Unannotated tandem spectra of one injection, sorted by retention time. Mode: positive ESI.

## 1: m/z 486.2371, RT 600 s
peak_list = {228.084: 24, 273.150: 36, 276.999: 28, 288.239: 37, 316.116: 26, 322.113: 22, 373.267: 23, 401.202: 490, 402.267: 75, 429.132: 757, 430.211: 107, 441.264: 114, 442.187: 38, 457.312: 36, 458.191: 999, 459.157: 140, 459.999: 22, 468.082: 85}

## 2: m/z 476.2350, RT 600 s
peak_list = {222.191: 110, 223.070: 70, 227.176: 135, 255.136: 200, 256.039: 45, 272.916: 60, 277.115: 83, 290.172: 93, 357.140: 206, 358.094: 61, 384.029: 81, 391.151: 261, 392.064: 99, 402.212: 746, 403.126: 234, 458.329: 287, 459.197: 999, 460.230: 292}

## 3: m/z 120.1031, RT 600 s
peak_list = {79.048: 439, 80.013: 148, 91.084: 252, 93.038: 478, 103.130: 999, 104.060: 48, 105.101: 42}

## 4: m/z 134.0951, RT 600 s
peak_list = {67.031: 116, 68.022: 178, 79.102: 57, 80.035: 541, 91.127: 190, 91.979: 32, 93.114: 331, 94.071: 68, 105.090: 180, 106.083: 98, 107.086: 378, 115.054: 106, 117.031: 999, 118.161: 53, 119.070: 369}

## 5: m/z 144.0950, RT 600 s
peak_list = {97.011: 134, 97.996: 28, 99.993: 80, 115.059: 196, 116.151: 105, 117.057: 999, 118.000: 50, 126.997: 115, 128.168: 57}

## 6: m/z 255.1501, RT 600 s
peak_list = {151.028: 52, 153.065: 73, 157.062: 30, 169.053: 65, 181.112: 63, 187.120: 135, 193.123: 37, 195.162: 54, 199.034: 999, 200.021: 101, 212.209: 90, 213.070: 128, 219.175: 33, 222.092: 33, 225.162: 209, 226.160: 34, 237.123: 226, 238.102: 41}

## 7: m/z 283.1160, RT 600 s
peak_list = {153.064: 50, 163.167: 69, 181.066: 28, 211.084: 68, 223.050: 29, 235.075: 130, 236.157: 60, 237.141: 999, 238.100: 148, 239.059: 339, 240.049: 69, 247.052: 80, 254.109: 131, 255.105: 185, 256.062: 44, 264.137: 29, 265.125: 171, 266.110: 45}

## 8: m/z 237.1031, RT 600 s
peak_list = {151.011: 33, 169.049: 417, 169.943: 21, 178.911: 25, 181.051: 999, 182.159: 50, 195.173: 148, 210.167: 27, 219.025: 49}

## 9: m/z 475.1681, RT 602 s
peak_list = {205.160: 32, 251.084: 27, 312.161: 82, 429.217: 999, 430.206: 292, 431.095: 20, 447.242: 182, 456.204: 44, 457.151: 417, 458.068: 120}

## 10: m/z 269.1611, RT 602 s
peak_list = {165.088: 26, 182.054: 999, 183.044: 61, 223.166: 626, 224.054: 100, 251.065: 186, 252.107: 26}

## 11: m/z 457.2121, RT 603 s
peak_list = {136.140: 209, 177.105: 27, 188.025: 25, 200.765: 26, 205.090: 143, 247.925: 29, 291.001: 33, 300.930: 23, 343.032: 30, 350.968: 20, 412.008: 70, 428.079: 28, 429.178: 999, 430.173: 266, 430.891: 28, 438.143: 20, 439.205: 47, 440.172: 67}

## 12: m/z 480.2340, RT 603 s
peak_list = {294.109: 30, 336.204: 27, 405.225: 38, 414.216: 999, 415.144: 155, 426.174: 50, 444.205: 128, 445.220: 30, 461.174: 21, 462.132: 56, 463.165: 28}

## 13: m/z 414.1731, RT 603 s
peak_list = {267.116: 190, 268.091: 30, 301.111: 25, 311.181: 868, 312.181: 161, 339.156: 999, 340.132: 243}

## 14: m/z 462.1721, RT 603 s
peak_list = {336.168: 38, 339.108: 69, 351.104: 160, 359.106: 73, 360.001: 42, 369.094: 45, 384.162: 37, 387.202: 37, 414.141: 427, 415.038: 114, 417.043: 31, 426.175: 999, 427.272: 75, 433.100: 75, 434.055: 43, 443.229: 135, 444.120: 505, 445.185: 94}

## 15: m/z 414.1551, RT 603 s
peak_list = {141.144: 45, 169.037: 131, 171.062: 27, 226.179: 23, 244.097: 951, 245.117: 103, 268.063: 50, 301.096: 108, 311.176: 155, 311.989: 21, 339.165: 999, 340.034: 75, 396.087: 42, 397.115: 26}

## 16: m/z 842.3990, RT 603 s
peak_list = {507.239: 367, 558.038: 283, 726.089: 328, 728.396: 443, 729.858: 343, 745.187: 372, 746.225: 279, 768.178: 372, 780.622: 261, 798.474: 264, 805.266: 711, 807.292: 494, 813.357: 268, 814.282: 265, 823.302: 999, 824.300: 968, 825.227: 780, 833.393: 364}

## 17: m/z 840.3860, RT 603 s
peak_list = {489.145: 116, 505.026: 145, 595.155: 171, 696.531: 243, 700.498: 130, 710.665: 180, 744.410: 169, 759.408: 152, 786.335: 140, 794.236: 154, 796.497: 299, 804.338: 182, 805.208: 350, 809.123: 110, 822.268: 999, 823.248: 739, 824.126: 147, 831.571: 353}

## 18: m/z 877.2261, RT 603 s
peak_list = {378.243: 29, 387.082: 75, 387.966: 22, 406.152: 73, 415.150: 75, 463.114: 107, 560.234: 44, 612.448: 21, 702.274: 66, 730.311: 249, 849.309: 999, 850.198: 63, 859.264: 47}

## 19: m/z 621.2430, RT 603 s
peak_list = {336.139: 198, 492.284: 132, 505.197: 131, 523.217: 165, 531.047: 174, 554.268: 198, 555.239: 180, 562.025: 117, 574.179: 184, 576.293: 199, 584.233: 195, 585.158: 245, 592.255: 286, 593.220: 290, 594.285: 193, 602.221: 826, 603.171: 999, 604.217: 244}

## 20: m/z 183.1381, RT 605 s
peak_list = {70.057: 31, 127.154: 244, 138.175: 999, 139.122: 61, 155.144: 882, 156.122: 47}

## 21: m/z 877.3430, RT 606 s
peak_list = {387.183: 94, 406.128: 48, 415.133: 54, 463.173: 103, 560.157: 43, 612.213: 27, 640.216: 41, 730.252: 288, 731.290: 51, 849.305: 999, 850.346: 248, 859.224: 24}

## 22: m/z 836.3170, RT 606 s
peak_list = {286.102: 127, 341.156: 87, 353.091: 101, 381.253: 85, 399.170: 999, 400.166: 339, 438.186: 130, 456.179: 560, 551.195: 226, 552.194: 91, 648.426: 113, 664.261: 77, 666.320: 531, 667.217: 161, 721.270: 365, 722.262: 114, 723.454: 105, 818.395: 218}

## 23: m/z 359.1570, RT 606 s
peak_list = {118.156: 52, 129.013: 24, 143.043: 153, 171.056: 476, 189.165: 261, 214.021: 43, 242.086: 999, 243.044: 151, 246.144: 119, 246.970: 23, 260.078: 109, 313.123: 285, 314.130: 40, 341.143: 235, 342.075: 24}

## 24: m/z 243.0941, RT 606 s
peak_list = {120.062: 423, 157.120: 125, 159.132: 466, 186.075: 215, 196.004: 335, 197.211: 551, 198.060: 502, 199.037: 401, 200.110: 470, 201.148: 668, 202.077: 230, 213.247: 240, 214.230: 643, 215.152: 999, 216.100: 812, 224.086: 272, 225.156: 773, 226.147: 398}

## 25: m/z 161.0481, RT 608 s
peak_list = {68.040: 380, 94.118: 203, 106.079: 46, 116.079: 39, 119.078: 34, 131.108: 60, 133.113: 999, 134.061: 52}

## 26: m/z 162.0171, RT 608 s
peak_list = {95.055: 21, 117.050: 29, 118.017: 20, 120.129: 999, 121.149: 30, 132.069: 27, 133.024: 44, 134.113: 378, 144.059: 160, 147.099: 30}

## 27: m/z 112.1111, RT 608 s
peak_list = {54.928: 125, 66.976: 145, 69.041: 422, 69.988: 135, 84.057: 307, 94.022: 999, 95.028: 673, 96.025: 71, 97.008: 49}

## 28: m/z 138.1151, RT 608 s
peak_list = {80.986: 43, 92.977: 37, 93.865: 45, 95.134: 197, 96.128: 453, 97.081: 39, 108.048: 83, 109.084: 42, 110.108: 999, 111.132: 28, 120.036: 34, 121.090: 218}

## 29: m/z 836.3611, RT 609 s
peak_list = {286.105: 222, 341.144: 114, 353.182: 121, 381.260: 120, 399.170: 999, 400.173: 308, 438.120: 102, 456.176: 580, 457.223: 123, 551.245: 165, 666.300: 772, 667.302: 267, 721.226: 284, 722.319: 96, 723.251: 146, 808.414: 193, 818.328: 304, 819.313: 114}

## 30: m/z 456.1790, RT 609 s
peak_list = {171.002: 49, 205.074: 44, 239.064: 35, 284.120: 62, 286.106: 497, 286.909: 126, 302.194: 51, 341.127: 259, 343.112: 230, 353.143: 33, 381.151: 39, 399.133: 57, 410.255: 315, 411.202: 88, 428.203: 999, 429.212: 169, 438.184: 579, 439.269: 114}

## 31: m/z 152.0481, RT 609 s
peak_list = {55.954: 117, 88.081: 155, 89.084: 30, 106.047: 999, 134.003: 495, 134.977: 786}

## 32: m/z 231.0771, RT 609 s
peak_list = {120.069: 999, 186.063: 654, 188.049: 95, 202.079: 29, 203.113: 144, 206.058: 25, 213.124: 49}

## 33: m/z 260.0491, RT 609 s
peak_list = {88.027: 154, 120.070: 51, 134.041: 385, 144.046: 24, 148.001: 36, 159.166: 26, 203.174: 34, 210.095: 34, 214.092: 50, 216.133: 29, 216.989: 37, 218.009: 46, 230.099: 135, 231.206: 999, 232.282: 229, 241.148: 190, 241.999: 107, 243.006: 34}

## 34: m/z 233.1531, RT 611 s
peak_list = {69.048: 24, 98.083: 37, 120.048: 58, 137.060: 27, 148.012: 174, 149.031: 541, 150.045: 54, 163.055: 63, 165.029: 836, 165.931: 39, 176.136: 51, 177.040: 629, 178.015: 47, 188.106: 27, 204.083: 38, 205.170: 999, 206.120: 69}

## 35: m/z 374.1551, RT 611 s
peak_list = {243.154: 179, 302.116: 167, 309.153: 411, 310.849: 228, 326.199: 345, 327.144: 334, 328.189: 298, 329.057: 427, 330.242: 188, 331.080: 228, 343.102: 409, 344.081: 167, 345.150: 638, 346.236: 999, 347.135: 398, 355.130: 501, 356.066: 988, 357.154: 758}

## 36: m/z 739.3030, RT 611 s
peak_list = {268.172: 69, 302.131: 220, 303.066: 31, 353.208: 226, 354.180: 40, 359.170: 112, 381.167: 267, 382.327: 35, 392.180: 58, 410.177: 258, 411.242: 40, 420.153: 85, 438.223: 999, 439.082: 188, 551.210: 69, 569.257: 803, 570.205: 183, 626.272: 39}

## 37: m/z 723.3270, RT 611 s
peak_list = {353.190: 89, 381.189: 37, 438.154: 41, 535.230: 119, 536.107: 49, 553.178: 195, 554.118: 65, 592.211: 77, 610.266: 89, 648.270: 217, 649.233: 66, 677.325: 88, 678.303: 52, 687.192: 44, 695.317: 329, 696.299: 99, 705.293: 999, 706.357: 307}

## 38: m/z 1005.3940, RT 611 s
peak_list = {553.274: 645, 705.288: 180, 739.405: 162, 799.279: 160, 889.699: 171, 916.219: 172, 921.275: 208, 940.314: 270, 961.351: 166, 963.551: 268, 968.344: 306, 969.258: 747, 970.414: 260, 977.373: 303, 979.164: 202, 987.390: 999, 988.407: 520, 995.775: 185}

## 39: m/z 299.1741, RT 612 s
peak_list = {138.077: 106, 168.014: 291, 210.987: 93, 223.211: 98, 227.117: 77, 228.037: 84, 235.131: 838, 239.149: 100, 242.974: 87, 253.144: 452, 263.055: 107, 269.110: 180, 270.166: 106, 271.059: 527, 271.922: 76, 280.012: 100, 281.061: 999, 281.969: 87}

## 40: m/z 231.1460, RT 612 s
peak_list = {120.142: 999, 186.114: 622, 188.041: 54, 203.111: 124}

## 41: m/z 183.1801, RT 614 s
peak_list = {70.071: 52, 127.049: 196, 138.171: 999, 139.128: 73, 155.187: 890, 156.083: 98}

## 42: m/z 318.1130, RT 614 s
peak_list = {225.782: 89, 247.054: 98, 254.254: 219, 259.040: 157, 261.184: 384, 271.038: 303, 272.101: 386, 273.164: 374, 274.155: 133, 275.084: 150, 276.125: 117, 289.052: 465, 290.173: 999, 291.211: 240, 299.094: 180, 300.026: 880, 301.110: 195, 303.005: 92}

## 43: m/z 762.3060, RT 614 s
peak_list = {383.211: 107, 509.049: 125, 535.252: 89, 566.216: 83, 647.194: 140, 648.283: 99, 663.224: 111, 665.235: 274, 675.200: 206, 716.389: 143, 725.390: 84, 726.306: 204, 727.266: 236, 734.300: 442, 735.234: 217, 743.265: 245, 744.255: 999, 745.175: 545}

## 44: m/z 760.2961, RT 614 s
peak_list = {476.208: 123, 478.177: 110, 479.220: 108, 522.191: 124, 550.091: 132, 572.445: 115, 647.328: 136, 648.264: 114, 686.190: 130, 695.235: 270, 713.113: 182, 715.225: 148, 724.147: 452, 725.318: 412, 732.346: 209, 733.374: 210, 742.267: 797, 743.248: 999}

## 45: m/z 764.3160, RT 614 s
peak_list = {648.134: 59, 650.239: 59, 658.185: 62, 664.214: 69, 666.172: 102, 667.190: 55, 673.471: 56, 676.242: 67, 688.260: 108, 697.396: 89, 717.294: 121, 719.325: 104, 727.258: 382, 728.183: 76, 735.425: 226, 736.394: 83, 745.284: 999, 746.249: 460}

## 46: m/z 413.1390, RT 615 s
peak_list = {259.026: 82, 285.119: 85, 310.116: 93, 330.049: 244, 339.141: 102, 364.150: 106, 365.137: 118, 366.173: 174, 367.132: 190, 368.307: 138, 369.059: 167, 376.215: 82, 384.234: 290, 385.176: 999, 386.165: 169, 394.235: 396, 395.133: 612, 396.125: 206}

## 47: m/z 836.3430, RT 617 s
peak_list = {286.199: 183, 381.055: 76, 399.217: 999, 400.182: 178, 438.230: 83, 456.141: 449, 457.178: 110, 551.286: 204, 648.236: 122, 666.256: 525, 667.274: 210, 703.239: 82, 721.323: 260, 722.299: 161, 739.314: 103, 808.350: 166, 818.308: 270, 819.304: 92}

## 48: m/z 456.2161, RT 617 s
peak_list = {170.980: 52, 173.207: 28, 284.124: 61, 286.219: 575, 287.145: 84, 302.226: 46, 341.140: 201, 342.058: 57, 343.145: 287, 344.013: 31, 353.279: 59, 354.163: 48, 410.216: 317, 411.169: 105, 428.223: 999, 429.242: 173, 438.230: 417, 439.282: 145}

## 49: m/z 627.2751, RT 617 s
peak_list = {342.034: 97, 507.401: 135, 511.086: 171, 513.096: 130, 538.136: 156, 556.986: 121, 561.121: 304, 561.925: 102, 582.434: 214, 583.693: 118, 590.277: 166, 591.309: 117, 598.097: 162, 599.245: 144, 604.759: 149, 608.273: 748, 609.243: 999, 610.190: 314}

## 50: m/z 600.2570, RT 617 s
peak_list = {456.142: 75, 534.252: 292, 535.273: 86, 546.246: 97, 547.231: 32, 564.200: 999, 565.206: 267, 581.161: 77, 582.196: 149, 583.151: 36}

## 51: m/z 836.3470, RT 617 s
peak_list = {286.008: 104, 341.194: 110, 353.179: 102, 399.192: 999, 400.187: 153, 456.066: 340, 456.992: 78, 551.169: 147, 552.235: 117, 648.296: 197, 666.303: 743, 667.311: 429, 721.234: 426, 723.344: 201, 739.222: 83, 808.330: 385, 809.449: 146, 818.363: 361}

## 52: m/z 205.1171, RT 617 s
peak_list = {70.059: 38, 90.067: 168, 159.022: 999, 160.008: 65, 187.094: 517, 188.078: 67}

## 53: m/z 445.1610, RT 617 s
peak_list = {159.086: 88, 231.084: 652, 232.017: 107, 259.123: 999, 283.149: 319, 331.096: 73, 340.724: 71, 374.075: 124, 399.152: 427, 400.150: 240, 415.016: 90, 416.191: 157, 417.154: 556, 418.185: 184, 426.218: 252, 427.119: 605, 428.115: 293, 429.000: 265}

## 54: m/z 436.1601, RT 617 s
peak_list = {183.020: 331, 285.255: 114, 288.095: 182, 290.954: 78, 302.336: 57, 317.983: 543, 323.332: 70, 336.072: 932, 337.143: 125, 351.401: 101, 362.101: 79, 376.147: 75, 406.143: 105, 406.879: 62, 412.918: 71, 417.285: 150, 418.030: 999, 419.138: 415}

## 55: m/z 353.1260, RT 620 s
peak_list = {210.129: 296, 211.112: 34, 227.111: 80, 228.110: 180, 241.163: 84, 243.073: 61, 255.129: 126, 257.217: 33, 269.119: 193, 279.167: 185, 280.080: 37, 305.191: 88, 307.170: 999, 308.178: 129, 325.162: 215, 326.088: 38, 335.143: 633, 336.120: 141}

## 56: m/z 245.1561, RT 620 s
peak_list = {70.036: 135, 86.034: 30, 120.145: 999, 121.080: 92, 200.189: 47, 217.131: 580, 218.161: 88, 228.159: 30}

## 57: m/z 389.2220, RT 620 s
peak_list = {245.199: 58, 323.174: 631, 324.217: 57, 353.167: 54, 361.153: 27, 362.182: 25, 370.273: 44, 371.219: 999, 372.153: 116}

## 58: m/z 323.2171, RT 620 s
peak_list = {108.111: 21, 117.121: 33, 135.078: 50, 141.139: 59, 164.101: 735, 165.081: 98, 210.127: 843, 211.140: 87, 277.221: 999, 278.213: 215}

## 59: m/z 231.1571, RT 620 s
peak_list = {84.042: 23, 121.141: 22, 186.071: 999, 186.938: 60, 188.075: 64, 203.116: 217, 213.201: 33, 214.123: 25}

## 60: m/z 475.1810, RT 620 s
peak_list = {136.104: 21, 251.012: 26, 312.153: 21, 410.181: 24, 428.329: 27, 429.164: 999, 430.136: 280, 431.153: 31, 446.356: 51, 447.204: 499, 448.180: 89, 456.323: 104, 457.179: 799, 458.178: 134}

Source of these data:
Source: Trichophyton erinacei
Mass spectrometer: Orbitrap Fusion
Strain: IMI 101051
Extract: HP-20 resin, acetone eluate
Material: culture broth extract
Medium: Sabouraud dextrose broth
Title: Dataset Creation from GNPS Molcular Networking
